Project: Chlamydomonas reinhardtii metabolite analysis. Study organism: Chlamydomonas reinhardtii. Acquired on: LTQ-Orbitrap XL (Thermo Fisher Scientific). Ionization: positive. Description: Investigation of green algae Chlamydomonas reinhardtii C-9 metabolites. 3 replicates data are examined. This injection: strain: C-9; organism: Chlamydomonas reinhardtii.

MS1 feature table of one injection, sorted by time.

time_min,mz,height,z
11.69,304.1866,4.6e4,-
11.69,426.6545,4.1e4,2
11.69,320.1637,4.0e4,-
11.69,382.1969,3.2e4,-
11.73,282.1423,7.3e4,-
11.73,366.1658,4.8e4,-
11.73,540.1689,4.6e4,2
11.78,1282.7703,1.4e5,1
11.78,182.0689,9.1e4,-
11.78,587.3035,4.4e4,3
11.78,890.9387,3.6e4,-
11.78,330.2022,3.2e4,-
11.82,183.0783,1.6e5,-
11.82,810.3816,6.6e4,2
11.82,839.4270,4.3e4,-
11.82,609.2569,3.8e4,-
11.86,325.0879,1.7e5,-
11.86,840.3023,1.1e5,1
11.86,810.4453,6.7e4,2
11.86,190.0125,5.2e4,-
11.86,357.2131,4.8e4,-
11.86,187.1077,3.6e4,-
11.86,276.1552,3.3e4,-
11.86,535.6042,3.2e4,-
11.90,961.4644,1.2e5,2
11.90,657.2113,6.1e4,-
11.90,896.9308,3.9e4,-
11.94,454.1553,1.9e5,-
11.94,398.1240,1.8e5,1
11.94,332.1815,1.6e5,1
11.94,1252.7456,1.2e5,1
11.94,304.1031,9.5e4,-
11.94,378.0455,6.9e4,-
11.94,359.2287,4.2e4,-
11.94,333.1556,4.2e4,-
11.94,743.3665,3.1e4,-
11.94,366.0808,3.1e4,-
11.98,152.0630,1.4e5,-
11.98,292.1291,8.8e4,-
11.98,152.0496,8.6e4,-
